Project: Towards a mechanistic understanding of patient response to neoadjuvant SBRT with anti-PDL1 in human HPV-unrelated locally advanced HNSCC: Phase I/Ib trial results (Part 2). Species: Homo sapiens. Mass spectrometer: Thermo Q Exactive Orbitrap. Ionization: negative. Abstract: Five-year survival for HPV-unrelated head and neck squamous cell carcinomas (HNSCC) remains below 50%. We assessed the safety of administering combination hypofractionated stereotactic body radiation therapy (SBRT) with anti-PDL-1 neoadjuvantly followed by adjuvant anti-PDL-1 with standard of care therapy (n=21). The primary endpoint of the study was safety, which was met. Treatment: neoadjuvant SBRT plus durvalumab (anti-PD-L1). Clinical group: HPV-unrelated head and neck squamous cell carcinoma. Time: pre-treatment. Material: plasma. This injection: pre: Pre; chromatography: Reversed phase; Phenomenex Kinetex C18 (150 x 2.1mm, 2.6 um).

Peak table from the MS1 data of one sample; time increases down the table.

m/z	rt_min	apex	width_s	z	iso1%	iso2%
215.165	1.97	6.4e4	3	-	-	-
557.320	1.97	4.4e4	6	1	23	-
612.261	1.97	2.4e4	4	1	37	-
103.002	1.97	7.1e3	7	-	-	-
412.171	1.97	6.6e3	6	-	-	-
353.200	1.98	6.2e4	2	-	-	-
481.312	1.98	2.0e4	7	-	-	-
175.098	1.98	8.7e3	7	-	-	-
255.100	1.98	5.5e3	4	-	-	-
199.133	1.99	1.2e5	3	1	10	-
121.101	1.99	2.2e4	2	-	-	-
323.190	1.99	1.9e4	2	-	-	-
285.207	1.99	1.5e4	3	-	-	-
366.221	1.99	1.0e4	9	-	-	-
425.185	1.99	9.8e3	7	-	-	-
230.104	1.99	9.7e3	6	-	-	-
391.306	1.99	7.7e3	5	-	-	-
270.207	1.99	7.5e4	2	-	-	-
201.149	1.99	4.9e4	3	-	-	-
367.215	1.99	1.4e4	2	-	-	-
443.195	1.99	6.1e3	6	-	-	-
257.176	2.00	1.7e5	2	-	-	-
213.149	2.00	1.3e5	3	1	12	-
283.191	2.00	4.7e4	7	-	-	-
112.987	2.00	4.3e4	6	-	-	-
177.091	2.00	2.4e4	2	-	-	-
237.149	2.00	1.3e4	3	-	-	-
316.739	2.00	1.1e4	4	-	-	-
455.266	2.00	6.8e3	2	-	-	-
580.362	2.01	1.6e5	3	1	29	-
556.318	2.02	3.2e4	3	-	-	-
391.287	2.02	2.2e4	3	-	-	-
789.549	2.02	2.1e4	11	-	-	-
583.336	2.02	1.5e4	4	-	-	-
343.212	2.02	1.0e4	2	-	-	-
811.532	2.02	8.2e3	8	-	-	-
520.393	2.02	7.3e3	6	-	-	-
852.575	2.03	1.8e4	14	-	-	-
816.532	2.03	1.1e4	11	-	-	-
854.590	2.03	9.6e3	11	-	-	-
243.100	2.03	7.8e3	5	-	-	-
533.405	2.03	5.5e3	4	-	-	-
114.008	2.04	7.7e3	2	-	-	-
176.093	2.04	5.7e3	6	-	-	-
167.107	2.04	1.5e4	3	-	-	-
143.106	2.05	1.2e5	3	-	-	-
271.191	2.06	3.3e4	2	-	-	-
293.176	2.07	8.7e4	2	-	-	-
215.164	2.09	6.4e4	2	-	-	-
282.207	2.09	5.5e4	3	-	-	-
172.070	2.09	1.3e4	4	-	-	-
227.165	2.10	9.7e4	2	-	-	-
519.390	2.10	2.1e4	8	-	-	-
240.100	2.10	1.4e4	2	-	-	-
84.019	2.12	2.5e4	4	-	-	-
91.005	2.12	1.9e4	2	-	-	-
97.027	2.12	1.9e4	3	-	-	-
459.202	2.13	1.2e5	2	-	-	-
473.217	2.14	4.9e4	2	-	-	-
151.014	2.14	3.8e4	12	-	-	-
197.082	2.14	2.3e4	4	-	-	-
166.025	2.15	4.9e4	11	-	-	-
202.036	2.16	1.7e5	16	-	-	-
162.030	2.16	1.6e5	23	-	-	-
137.046	2.16	1.6e5	16	-	-	-
96.019	2.16	1.5e5	13	-	-	-
99.990	2.16	1.5e5	8	-	-	-
121.003	2.16	1.5e5	18	-	-	-
121.022	2.16	1.4e5	23	-	-	-
123.006	2.16	1.4e5	16	-	-	-
126.030	2.16	1.3e5	9	-	-	-
204.052	2.16	1.3e5	23	-	-	-
109.998	2.16	1.3e5	19	-	-	-
100.014	2.16	1.2e5	14	-	-	-
167.020	2.16	1.1e5	13	-	-	-
176.057	2.16	1.1e5	23	-	-	-
75.007	2.16	1.0e5	9	-	-	-
139.025	2.16	1.0e5	10	-	-	-
176.020	2.16	1.0e5	16	-	-	-
125.034	2.16	9.1e4	16	-	-	-
85.003	2.16	9.1e4	10	-	-	-
137.022	2.16	9.1e4	9	-	-	-
187.036	2.16	9.0e4	18	-	-	-
152.045	2.16	8.9e4	14	-	-	-
105.019	2.16	8.8e4	19	-	-	-
179.056	2.16	7.5e4	23	-	-	-
191.056	2.16	7.2e4	19	-	-	-
179.020	2.16	6.7e4	6	-	-	-
109.014	2.16	6.4e4	13	-	-	-
192.052	2.16	6.2e4	14	-	-	-
100.003	2.16	6.1e4	14	-	-	-
109.027	2.16	5.8e4	14	-	-	-
112.998	2.16	5.8e4	14	-	-	-
137.009	2.16	5.6e4	13	-	-	-
191.020	2.16	5.5e4	14	-	-	-
72.992	2.16	5.3e4	15	-	-	-
127.014	2.16	5.3e4	10	-	-	-
152.009	2.16	5.2e4	10	-	-	-
181.035	2.16	5.0e4	10	-	-	-
83.995	2.16	5.0e4	7	-	-	-
134.018	2.16	4.8e4	21	-	-	-
206.031	2.16	4.8e4	9	-	-	-
218.068	2.16	4.8e4	14	-	-	-
139.014	2.16	4.7e4	15	-	-	-
150.041	2.16	4.4e4	8	-	-	-
83.000	2.16	4.3e4	9	-	-	-
114.029	2.16	4.1e4	8	-	-	-
230.068	2.16	4.1e4	14	-	-	-
192.015	2.16	4.0e4	19	-	-	-
114.018	2.16	3.5e4	11	-	-	-
114.006	2.16	3.4e4	6	-	-	-
204.088	2.16	3.4e4	6	-	-	-
253.084	2.16	3.3e4	4	-	-	-
193.035	2.16	3.2e4	5	-	-	-
454.273	2.16	3.0e4	3	-	-	-
174.066	2.16	3.0e4	7	-	-	-
139.050	2.16	2.9e4	7	-	-	-
173.022	2.16	2.6e4	4	-	-	-
97.039	2.16	1.4e5	20	-	-	-
140.009	2.16	1.1e5	9	-	-	-
84.008	2.16	9.9e4	9	-	-	-
80.024	2.16	9.5e4	18	-	-	-
135.038	2.16	7.7e4	24	-	-	-
146.018	2.16	6.9e4	16	-	-	-
365.218	2.16	6.7e4	14	-	-	-
201.089	2.16	6.5e4	18	-	-	-
164.057	2.16	5.9e4	10	-	-	-
113.034	2.16	5.3e4	23	-	-	-
140.045	2.16	5.2e4	16	-	-	-
125.009	2.16	4.8e4	12	-	-	-
203.068	2.16	4.7e4	10	-	-	-
266.116	2.16	4.5e4	5	-	-	-
112.014	2.16	4.5e4	10	-	-	-
178.036	2.16	4.5e4	15	-	-	-
154.025	2.16	4.4e4	9	-	-	-
228.088	2.16	4.3e4	23	-	-	-
218.031	2.16	4.0e4	5	-	-	-
189.060	2.16	3.9e4	16	-	-	-
112.003	2.16	3.9e4	8	-	-	-
240.100	2.16	3.8e4	3	-	-	-
81.008	2.16	3.6e4	4	-	-	-
214.048	2.16	3.4e4	5	-	-	-
172.070	2.16	3.4e4	2	-	-	-
243.099	2.16	3.2e4	5	-	-	-
224.093	2.16	3.1e4	10	-	-	-
119.060	2.16	3.1e4	7	-	-	-
84.019	2.16	2.9e4	2	-	-	-
178.061	2.17	3.9e4	30	-	-	-
174.030	2.19	9.6e4	16	-	-	-
156.019	2.19	9.2e4	16	-	-	-
241.047	2.19	6.4e4	16	-	-	-
253.809	2.19	4.7e4	17	-	-	-
174.017	2.19	4.7e4	18	-	-	-
136.998	2.19	4.2e4	23	-	-	-
255.063	2.19	4.0e4	15	-	-	-
162.053	2.19	3.8e4	5	-	-	-
116.011	2.19	3.8e4	14	-	-	-
181.015	2.19	3.5e4	7	-	-	-
186.005	2.19	3.4e4	16	-	-	-
136.033	2.19	3.2e4	18	-	-	-
161.022	2.19	2.8e4	1	-	-	-
160.014	2.19	1.5e5	19	-	-	-
197.046	2.19	1.2e5	15	-	-	-
201.052	2.19	1.1e5	23	-	-	-
120.043	2.19	1.1e5	19	-	-	-
188.020	2.19	1.0e5	22	-	-	-
172.038	2.19	9.4e4	21	-	-	-
210.053	2.19	8.9e4	23	-	-	-
240.063	2.19	7.4e4	15	-	-	-
226.073	2.19	7.0e4	18	-	-	-
176.045	2.19	6.8e4	18	-	-	-
203.057	2.19	6.4e4	16	-	-	-
199.049	2.19	6.4e4	14	-	-	-
135.042	2.19	6.3e4	12	-	-	-
222.041	2.19	5.9e4	22	-	-	-
189.052	2.19	5.8e4	15	-	-	-
185.010	2.19	5.7e4	14	-	-	-
187.045	2.19	5.2e4	15	-	-	-
174.049	2.19	5.0e4	8	-	-	-
184.050	2.19	4.9e4	15	-	-	-
162.017	2.19	4.5e4	19	-	-	-
168.019	2.19	4.3e4	20	-	-	-
175.036	2.19	4.1e4	19	-	-	-
143.047	2.19	3.9e4	19	-	-	-
179.023	2.19	3.9e4	25	-	-	-
212.021	2.19	3.9e4	10	-	-	-
236.057	2.19	3.9e4	15	-	-	-
131.024	2.19	3.7e4	3	-	-	-
176.033	2.19	3.4e4	7	-	-	-
178.025	2.19	3.1e4	8	-	-	-
93.027	2.20	1.1e5	24	-	-	-
158.022	2.20	1.1e5	15	-	-	-
137.034	2.20	1.0e5	20	-	-	-
118.014	2.20	9.3e4	19	-	-	-
105.008	2.20	8.9e4	15	-	-	-
124.998	2.20	6.4e4	10	-	-	-
127.015	2.20	4.7e4	13	-	-	-
96.031	2.20	4.6e4	16	-	-	-
295.807	2.20	4.2e4	14	-	-	-
134.011	2.20	3.7e4	13	-	-	-
164.009	2.20	3.3e4	8	-	-	-
203.044	2.20	2.8e4	8	-	-	-
132.006	2.21	1.6e5	24	-	-	-
181.051	2.21	1.5e5	23	-	-	-
196.026	2.21	1.2e5	16	-	-	-
170.035	2.21	8.2e4	15	-	-	-
201.041	2.21	8.0e4	16	-	-	-
197.021	2.21	6.5e4	14	-	-	-
197.034	2.21	5.8e4	17	-	-	-
226.036	2.21	4.6e4	19	-	-	-
253.048	2.21	3.2e4	12	-	-	-
120.032	2.21	3.2e4	7	-	-	-
268.059	2.21	3.1e4	6	-	-	-
240.052	2.21	3.0e4	5	-	-	-
155.023	2.21	1.7e5	21	-	-	-
165.020	2.21	1.3e5	13	-	-	-
144.039	2.21	9.2e4	17	-	-	-
208.026	2.21	6.4e4	15	-	-	-
150.017	2.21	6.2e4	17	-	-	-
159.041	2.21	5.6e4	15	-	-	-
157.027	2.21	5.1e4	6	-	-	-
194.021	2.21	3.1e4	3	-	-	-
197.065	2.21	3.1e4	3	-	-	-
228.064	2.21	3.0e4	8	-	-	-
215.032	2.22	9.2e4	24	-	-	-
229.084	2.22	6.6e4	14	-	-	-
174.053	2.22	5.1e4	14	-	-	-
172.014	2.22	4.4e4	22	-	-	-
122.054	2.22	3.0e4	2	-	-	-
157.034	2.22	5.5e4	26	-	-	-
114.008	2.23	1.5e5	3	-	-	-
169.034	2.23	4.2e4	16	-	-	-
180.018	2.24	2.7e4	3	-	-	-
67.029	2.24	1.3e5	19	-	-	-
129.019	2.24	1.2e5	21	-	-	-
146.009	2.24	5.4e4	13	-	-	-
173.029	2.24	3.8e4	16	-	-	-
147.043	2.25	4.4e4	16	-	-	-
143.018	2.25	4.5e4	15	-	-	-
228.052	2.26	5.6e4	15	-	-	-
231.063	2.26	4.8e4	17	-	-	-
197.154	2.27	6.4e4	3	-	-	-
128.024	2.28	1.7e5	20	-	-	-
119.047	2.28	1.6e5	20	-	-	-
104.011	2.28	1.4e5	19	-	-	-
170.010	2.28	1.3e5	16	-	-	-
133.027	2.28	1.3e5	19	-	-	-
215.068	2.28	1.3e5	14	-	-	-
164.045	2.28	1.2e5	19	-	-	-
187.025	2.28	1.2e5	23	-	-	-
216.052	2.28	1.2e5	16	-	-	-
148.038	2.28	1.1e5	18	-	-	-
192.031	2.28	1.1e5	14	-	-	-
187.049	2.28	1.1e5	14	-	-	-
239.068	2.28	1.0e5	15	-	-	-
206.046	2.28	1.0e5	13	-	-	-
229.047	2.28	1.0e5	16	-	-	-
237.053	2.28	9.9e4	18	-	-	-
214.036	2.28	9.6e4	16	-	-	-
156.043	2.28	8.9e4	14	-	-	-
224.057	2.28	8.5e4	21	-	-	-
164.033	2.28	7.8e4	16	-	-	-
219.042	2.28	7.8e4	13	-	-	-
145.998	2.28	7.4e4	16	-	-	-
212.045	2.28	7.0e4	14	-	-	-
148.001	2.28	7.0e4	18	-	-	-
179.035	2.28	6.5e4	13	-	-	-
122.011	2.28	6.5e4	18	-	-	-
147.019	2.28	6.5e4	13	-	-	-
243.063	2.28	6.2e4	23	-	-	-
93.044	2.28	6.1e4	19	-	-	-
143.024	2.28	6.0e4	22	-	-	-
149.022	2.28	6.0e4	22	-	-	-
195.030	2.28	5.9e4	14	-	-	-
186.030	2.28	5.1e4	12	-	-	-
127.016	2.28	4.7e4	6	-	-	-
215.057	2.28	4.6e4	14	-	-	-
188.045	2.28	4.5e4	18	-	-	-
91.005	2.28	4.5e4	11	-	-	-
175.049	2.28	4.4e4	11	-	-	-
211.062	2.28	4.4e4	24	-	-	-
92.032	2.28	4.3e4	14	-	-	-
164.009	2.28	4.2e4	2	-	-	-
196.038	2.28	4.1e4	21	-	-	-
124.027	2.28	3.9e4	19	-	-	-
260.069	2.28	3.8e4	13	-	-	-
150.041	2.28	3.6e4	7	-	-	-
178.049	2.28	3.6e4	6	-	-	-
193.051	2.28	3.5e4	6	-	-	-
249.064	2.28	3.5e4	12	-	-	-
231.042	2.28	3.3e4	3	-	-	-
240.052	2.28	3.1e4	7	-	-	-
160.038	2.28	1.6e5	16	-	-	-
106.016	2.28	1.2e5	17	-	-	-
169.026	2.28	1.2e5	15	-	-	-
224.068	2.28	1.0e5	14	-	-	-
77.013	2.28	8.8e4	17	-	-	-
235.073	2.28	8.4e4	14	-	-	-
171.054	2.28	8.3e4	22	-	-	-
208.037	2.28	7.5e4	12	-	-	-
170.022	2.28	7.5e4	14	-	-	-
158.059	2.28	7.5e4	20	-	-	-
196.050	2.28	7.2e4	12	-	-	-
209.021	2.28	6.8e4	15	-	-	-
140.012	2.28	6.7e4	14	-	-	-
250.048	2.28	6.1e4	12	-	-	-
251.068	2.28	5.6e4	14	-	-	-
180.040	2.28	5.4e4	12	-	-	-
213.041	2.28	4.9e4	15	-	-	-
235.037	2.28	4.4e4	14	-	-	-
249.053	2.28	4.0e4	14	-	-	-
198.029	2.28	4.0e4	14	-	-	-
195.054	2.28	3.8e4	18	-	-	-
186.053	2.28	3.5e4	14	-	-	-
147.049	2.28	3.4e4	2	-	-	-
278.079	2.28	3.1e4	6	-	-	-
183.054	2.29	1.3e5	14	-	-	-
154.040	2.29	9.3e4	23	-	-	-
182.010	2.29	7.5e4	23	-	-	-
248.069	2.29	7.4e4	11	-	-	-
182.034	2.29	4.3e4	14	-	-	-
261.064	2.29	4.0e4	7	-	-	-
119.007	2.30	5.4e4	19	-	-	-
208.050	2.30	4.6e4	10	-	-	-
171.050	2.30	1.1e5	21	-	-	-
168.043	2.30	9.7e4	13	-	-	-
165.004	2.30	9.2e4	19	-	-	-
172.051	2.30	7.8e4	19	-	-	-
94.011	2.30	7.8e4	19	-	-	-
162.049	2.30	7.0e4	16	-	-	-
185.021	2.30	6.6e4	16	-	-	-
134.022	2.30	6.0e4	19	-	-	-
153.019	2.30	5.9e4	21	-	-	-
195.067	2.30	5.6e4	13	-	-	-
157.027	2.30	5.5e4	9	-	-	-
147.006	2.30	5.3e4	22	-	-	-
227.032	2.30	5.3e4	15	-	-	-
181.039	2.30	4.8e4	9	-	-	-
211.049	2.30	4.0e4	14	-	-	-
81.008	2.30	3.8e4	6	-	-	-
226.060	2.30	3.7e4	9	-	-	-
173.070	2.30	3.7e4	19	-	-	-
198.065	2.30	3.6e4	10	-	-	-
198.061	2.30	3.6e4	10	-	-	-
181.015	2.30	3.5e4	11	-	-	-
200.045	2.30	3.3e4	7	-	-	-
164.028	2.30	3.3e4	2	-	-	-
199.044	2.30	3.2e4	7	-	-	-
214.060	2.30	3.0e4	5	-	-	-
256.059	2.30	2.8e4	1	-	-	-
173.022	2.30	2.7e4	4	-	-	-
189.041	2.31	1.4e5	23	-	-	-
211.037	2.31	1.3e5	22	-	-	-
210.041	2.31	1.3e5	17	-	-	-
193.026	2.31	1.3e5	13	-	-	-
222.053	2.31	1.1e5	20	-	-	-
142.022	2.31	1.0e5	13	-	-	-
117.027	2.31	1.0e5	21	-	-	-
185.033	2.31	1.0e5	14	-	-	-
223.037	2.31	9.8e4	15	-	-	-
181.026	2.31	9.3e4	23	-	-	-
200.021	2.31	8.9e4	15	-	-	-
252.064	2.31	8.8e4	14	-	-	-
157.038	2.31	6.3e4	20	-	-	-
233.058	2.31	6.1e4	13	-	-	-
254.079	2.31	5.8e4	15	-	-	-
266.079	2.31	5.7e4	15	-	-	-
194.034	2.31	5.5e4	12	-	-	-
117.008	2.31	5.4e4	23	-	-	-
132.043	2.31	5.1e4	11	-	-	-
264.064	2.31	5.0e4	14	-	-	-
217.047	2.31	4.9e4	14	-	-	-
220.062	2.31	4.6e4	14	-	-	-
193.039	2.31	4.5e4	12	-	-	-
214.048	2.31	4.2e4	5	-	-	-
247.073	2.31	3.9e4	10	-	-	-
197.065	2.31	3.7e4	7	-	-	-
232.037	2.31	3.6e4	17	-	-	-
194.021	2.31	3.6e4	2	-	-	-
275.080	2.31	3.4e4	12	-	-	-
185.070	2.31	3.3e4	19	-	-	-
197.082	2.31	3.1e4	17	-	-	-
236.032	2.31	3.1e4	6	-	-	-
182.023	2.31	3.1e4	9	-	-	-
247.048	2.31	3.0e4	8	-	-	-
265.059	2.31	2.8e4	3	-	-	-
171.018	2.31	7.2e4	15	-	-	-
173.009	2.31	6.3e4	25	-	-	-
220.037	2.31	5.1e4	15	-	-	-
126.008	2.31	4.2e4	21	-	-	-
268.059	2.31	3.7e4	3	-	-	-
263.080	2.31	3.7e4	22	-	-	-
291.075	2.31	3.3e4	2	-	-	-
198.053	2.32	5.8e4	15	-	-	-
453.270	2.34	1.3e5	8	-	-	-
305.197	2.34	5.8e4	4	-	-	-
443.242	2.34	5.0e4	2	-	-	-
243.099	2.34	4.8e4	2	-	-	-
151.061	2.34	4.7e4	22	-	-	-
533.406	2.34	3.7e4	5	-	-	-
